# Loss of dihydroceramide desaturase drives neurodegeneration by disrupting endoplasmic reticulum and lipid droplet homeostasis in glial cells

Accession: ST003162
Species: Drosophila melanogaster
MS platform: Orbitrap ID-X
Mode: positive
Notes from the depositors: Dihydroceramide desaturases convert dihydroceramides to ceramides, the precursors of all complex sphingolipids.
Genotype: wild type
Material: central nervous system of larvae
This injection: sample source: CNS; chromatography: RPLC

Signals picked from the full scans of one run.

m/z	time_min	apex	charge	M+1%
683.510	15.45	1.3e6	1	43
705.492	15.46	4.6e5	1	39
664.491	15.51	3.4e5	1	38
762.528	15.56	1.1e6	1	44
850.251	15.56	8.9e5	1	76
878.282	15.56	4.4e5	1	80
877.262	15.56	3.4e5	1	61
784.510	15.58	2.3e5	1	47
522.597	15.60	2.3e5	-	-
865.529	15.65	2.9e5	1	48
780.551	15.65	2.0e6	1	49
885.546	15.65	2.3e5	1	62
758.569	15.66	3.1e7	1	48
880.591	15.66	9.4e5	1	48
816.622	15.66	4.5e5	-	-
802.607	15.66	4.3e5	-	-
956.515	15.66	3.2e5	1	43
817.626	15.68	2.2e5	1	32
803.610	15.68	2.2e5	1	23
863.564	15.68	2.0e5	-	-
603.535	15.69	2.9e5	1	43
788.543	15.72	6.2e6	1	48
1238.842	15.72	1.9e6	1	87
1210.812	15.72	1.1e6	1	80
810.525	15.72	7.8e5	1	47
1237.823	15.72	5.5e5	-	-
1251.838	15.72	3.7e5	1	86
833.601	15.72	2.7e5	1	48
832.507	15.72	2.6e5	-	-
777.612	15.72	2.0e5	1	53
690.507	15.72	1.3e7	1	42
712.489	15.72	1.3e6	1	42
1380.005	15.72	2.3e5	1	74
549.488	15.73	3.3e5	1	45
791.627	15.75	2.2e5	1	45
734.471	15.75	4.3e5	-	-
636.520	15.75	3.0e5	1	53
664.551	15.76	2.5e5	1	44
891.544	15.83	1.9e5	1	67
785.588	15.84	8.4e6	-	-
806.567	15.84	1.2e6	1	50
510.488	15.84	4.1e5	1	35
492.478	15.84	4.5e5	1	36
784.585	15.86	1.7e7	-	-
786.591	15.86	2.2e6	1	18
663.544	15.94	2.7e5	1	50
746.569	16.01	6.2e5	1	46
575.503	16.02	5.8e5	-	-
803.627	16.02	5.3e5	1	50
700.528	16.02	3.7e5	1	41
638.608	16.02	2.5e5	-	-
1432.036	16.03	9.9e5	1	84
761.580	16.03	2.4e5	1	40
716.522	16.03	2.7e7	1	44
738.504	16.03	3.1e6	1	42
760.486	16.03	7.7e5	-	-
817.643	16.03	4.7e5	1	55
1454.018	16.03	3.9e5	1	93
892.486	16.03	2.3e5	1	44
914.468	16.04	2.9e5	1	51
576.507	16.04	2.4e5	1	25
936.450	16.04	1.9e5	1	45
761.490	16.07	3.6e5	-	-
559.439	16.15	2.0e5	1	36
772.585	16.18	2.5e5	1	49
601.519	16.20	2.1e5	1	39
742.538	16.21	1.3e7	1	46
764.520	16.21	1.8e6	1	47
1484.067	16.21	2.3e5	1	90
940.483	16.21	2.2e5	1	46
620.525	16.21	2.1e5	1	43
592.494	16.21	1.8e5	1	37
786.502	16.21	6.6e5	1	44
829.643	16.21	2.4e5	1	60
843.658	16.21	2.2e5	1	62
534.501	16.23	4.1e5	-	-
492.454	16.24	2.8e5	-	-
548.517	16.25	3.0e5	-	-
687.544	16.32	8.7e5	1	42
709.525	16.32	1.9e5	1	40
220.935	16.33	1.9e5	-	-
704.522	16.37	3.8e5	1	47
734.570	16.45	1.4e6	1	42
742.538	16.45	9.3e6	1	46
764.520	16.45	1.4e6	1	44
786.502	16.45	5.4e5	1	45
682.562	16.51	3.2e5	1	44
606.509	16.60	2.5e5	1	47
761.588	16.61	1.0e7	1	27
783.570	16.61	9.4e5	-	-
980.512	16.63	1.9e5	1	51
760.585	16.63	2.2e7	-	-
782.567	16.63	2.0e6	-	-
867.544	16.63	4.1e5	1	46
958.530	16.63	2.3e5	1	53
951.280	16.64	4.2e5	-	-
784.573	16.64	2.2e5	-	-
924.269	16.64	8.8e5	1	79
952.301	16.64	3.4e5	1	91
518.493	16.64	3.2e5	1	34
